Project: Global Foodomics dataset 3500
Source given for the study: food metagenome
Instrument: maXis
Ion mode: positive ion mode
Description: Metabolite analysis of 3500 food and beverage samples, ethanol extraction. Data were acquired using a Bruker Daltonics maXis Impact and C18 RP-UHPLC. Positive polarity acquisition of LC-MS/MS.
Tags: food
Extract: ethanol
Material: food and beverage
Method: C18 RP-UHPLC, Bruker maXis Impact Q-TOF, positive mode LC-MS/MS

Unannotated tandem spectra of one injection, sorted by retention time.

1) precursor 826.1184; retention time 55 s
188.0716 28
189.0711 2
203.0544 5
205.0976 15
206.1006 3
622.0280 100
623.0317 15
644.0103 3

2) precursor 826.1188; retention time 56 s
188.0713 28
189.0748 3
203.0526 6
205.0983 16
622.0289 100
623.0299 14
624.0345 2
644.0139 2

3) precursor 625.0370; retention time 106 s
475.9944 2
477.9900 4
540.0067 10
558.0156 3
622.0291 100
623.0319 16

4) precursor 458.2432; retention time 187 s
86.0979 18
129.1033 32
156.1044 11
181.0992 12
201.1242 100
202.1106 11
216.1333 23
229.1179 16
230.1140 58
327.1681 10

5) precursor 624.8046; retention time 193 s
475.9941 2
477.9905 4
540.0062 10
558.0158 4
622.0286 100
623.0317 17

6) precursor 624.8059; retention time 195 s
475.9930 2
477.9895 4
540.0054 10
558.0175 3
622.0284 100
623.0313 17

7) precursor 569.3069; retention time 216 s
136.0761 100
137.0805 16
198.1264 18
226.1179 44
242.1508 15
243.1339 14
260.1602 19
299.1372 23
340.1909 11
357.2162 55

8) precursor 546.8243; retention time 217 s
115.0884 6
130.0516 8
147.0766 32
216.0971 12
226.1553 21
227.1062 6
244.1298 100
245.1322 10
325.2249 6
540.3109 9

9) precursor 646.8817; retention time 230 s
130.0490 4
147.0767 21
173.1290 9
201.1237 7
226.1545 12
227.1035 7
244.1301 100
245.1315 11
438.3077 5
634.4242 7

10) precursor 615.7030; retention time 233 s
140.0689 4
173.1286 7
226.1555 5
354.2212 7
393.9634 5
475.7742 4
477.9826 4
539.9999 4
552.3403 5
613.3374 100

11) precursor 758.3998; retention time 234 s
199.1427 11
217.1317 14
245.1117 100
246.1149 12
392.1779 9
489.2297 44
490.2330 13
514.2976 10
560.2654 17
758.3996 20

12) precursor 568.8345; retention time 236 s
141.1030 18
169.0959 25
186.1227 100
214.1189 18
226.1192 52
244.1642 52
339.2022 27
462.2799 35
462.7811 33
468.2467 48

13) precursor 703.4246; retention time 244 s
147.0777 20
201.1244 6
226.1559 8
227.1039 6
244.1300 100
245.1324 14
296.1992 4
438.3114 5
634.4302 10
635.4272 4

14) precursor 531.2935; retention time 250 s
70.0663 15
217.1328 9
245.1145 100
246.1173 14
287.1502 10
375.2544 9
386.2244 9
403.2467 9
474.3177 10
502.3086 13

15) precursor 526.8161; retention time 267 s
70.0665 56
155.0821 46
183.1496 88
331.1912 45
342.2011 69
390.7287 66
391.2309 38
404.7275 100
405.2289 47
467.2725 45

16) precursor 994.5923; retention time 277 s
340.1626 29
453.2477 49
566.3314 40
635.3531 32
653.3626 54
748.4322 30
766.4464 100
767.4469 39
794.4762 36
994.5917 79

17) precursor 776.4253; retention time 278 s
230.1143 18
245.1140 100
246.1168 14
296.1959 16
331.1614 13
455.2660 12
583.3236 30
584.3270 11
626.3503 10
725.4184 19

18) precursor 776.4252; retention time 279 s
197.1314 12
230.1148 18
245.1135 100
296.1992 19
331.1643 17
395.2659 12
455.2674 12
583.3239 36
707.4077 13
725.4149 17

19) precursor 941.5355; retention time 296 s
136.0756 52
181.0981 40
197.1284 20
292.1288 97
293.1339 22
421.1720 75
441.3086 39
730.9491 21
731.4514 20
941.5349 100

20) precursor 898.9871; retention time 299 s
227.1038 58
230.1150 30
296.1975 32
395.2698 28
489.2379 70
583.3237 64
626.3517 29
707.4094 35
725.4189 100
726.4203 28

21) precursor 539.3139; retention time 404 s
86.0982 12
95.0876 6
123.1174 5
146.9827 100
337.2734 61
338.2794 11
483.2469 50
484.2482 11

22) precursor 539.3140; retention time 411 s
86.0974 5
104.1084 32
146.9813 18
337.2733 15
473.1972 4
483.2484 100
484.2524 20
502.3280 6
537.2999 4
539.3164 6

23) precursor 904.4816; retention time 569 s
289.9846 4
303.9856 7
305.9808 100
306.9819 18
307.9858 4
599.4956 4
600.5106 4
738.4967 4
902.4810 5
904.4778 65

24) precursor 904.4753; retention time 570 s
104.1086 6
289.9868 3
303.9843 6
305.9810 100
306.9824 20
307.9818 3
599.5098 3
600.5027 4
902.4826 5
904.4756 62

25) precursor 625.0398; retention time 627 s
475.9938 2
477.9890 4
540.0062 10
558.0173 4
622.0289 100
623.0316 18

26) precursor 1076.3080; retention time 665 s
245.2258 9
263.2375 16
307.2645 100
308.2446 8
308.2700 17
504.3358 8
701.3981 15
1007.6616 7
1008.6527 10
1076.3013 94

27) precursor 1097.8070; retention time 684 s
263.2368 23
307.2650 94
308.2689 18
309.2729 7
526.3406 14
745.4145 14
789.4413 12
1051.6696 12
1093.7816 8
1097.8092 100

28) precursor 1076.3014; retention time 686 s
245.2254 8
263.2386 15
264.2378 6
307.2636 48
308.2648 10
504.3241 6
701.3953 17
745.4158 9
1007.6549 6
1076.3000 100

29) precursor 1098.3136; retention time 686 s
133.0864 6
245.2267 9
263.2362 15
281.2471 8
307.2641 64
308.2650 9
526.3441 7
745.4167 13
1051.6783 10
1098.3107 100

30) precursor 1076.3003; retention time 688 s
245.2283 8
263.2377 14
307.2634 49
308.2702 8
504.3341 7
583.4755 5
701.3914 17
745.4206 10
1007.6468 9
1076.2992 100

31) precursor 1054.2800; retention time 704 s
81.0718 8
133.0852 11
245.2274 18
263.2425 29
307.2637 77
308.2688 31
657.3679 11
701.3813 11
963.6249 12
1054.2906 100

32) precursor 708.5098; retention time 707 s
495.2700 54
496.2664 27
551.3309 86
552.3344 36
553.3408 7
607.3905 89
608.3951 36
609.3976 13
663.4517 100
664.4616 42

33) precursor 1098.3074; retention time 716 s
133.0872 4
245.2260 6
263.2375 15
307.2641 41
308.2657 17
745.4199 15
789.4509 6
1051.6592 6
1052.6643 5
1098.3099 100

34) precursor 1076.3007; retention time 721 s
245.2303 7
263.2381 12
307.2640 39
308.2676 7
583.4658 4
701.3943 10
702.4052 5
745.4124 5
1007.6550 5
1076.2997 100

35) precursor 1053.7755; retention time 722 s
177.1149 11
245.2292 13
263.2378 37
307.2626 100
308.2674 17
657.3625 16
701.3930 15
1000.6364 13
1050.0773 10
1053.7859 88

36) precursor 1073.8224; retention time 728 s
263.2401 39
307.2628 100
308.2673 23
583.4691 14
701.3936 38
1007.6528 17
1069.7648 24
1070.0864 26
1070.4315 16
1070.7568 16

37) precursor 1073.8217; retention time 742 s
263.2382 35
281.2467 14
307.2643 100
308.2675 22
504.3289 15
701.3932 34
1007.6526 19
1069.7456 20
1070.0968 17
1070.4229 13

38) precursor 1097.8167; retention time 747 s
245.2260 23
263.2399 13
307.2633 69
308.2671 16
309.2796 9
745.4161 16
1051.6838 9
1093.7836 12
1094.1058 8
1097.8094 100

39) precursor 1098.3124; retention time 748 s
245.2281 5
263.2377 19
307.2628 43
308.2653 8
745.4186 15
746.4242 7
789.4508 7
1051.6555 9
1094.0999 6
1098.3138 100

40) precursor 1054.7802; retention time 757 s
245.2280 13
263.2418 23
264.2463 13
307.2639 100
308.2653 14
583.4686 10
657.3659 19
848.0082 11
1001.1343 10
1054.7788 94

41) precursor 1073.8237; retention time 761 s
245.2230 15
263.2384 40
307.2642 100
308.2672 14
504.3268 16
504.8304 14
701.3889 37
1007.6577 16
1069.7605 21
1070.0863 30

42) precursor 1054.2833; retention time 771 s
133.0872 6
245.2287 14
263.2386 27
307.2615 50
308.2655 9
657.3593 10
701.3881 10
964.6298 7
1000.6486 6
1054.2883 100

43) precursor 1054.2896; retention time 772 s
133.0923 7
245.2271 11
263.2379 21
264.2426 9
307.2641 59
308.2683 9
657.3627 8
658.3702 8
701.3936 9
1054.2856 100

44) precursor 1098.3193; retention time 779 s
245.2268 13
263.2357 21
307.2634 61
308.2659 16
526.3416 5
745.4206 12
746.4164 6
1051.6730 7
1094.1075 5
1098.3156 100

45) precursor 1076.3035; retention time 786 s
245.2288 8
263.2421 32
307.2627 69
308.2669 10
504.3271 10
583.4641 9
701.3970 22
745.4247 8
1074.1038 8
1076.3015 100
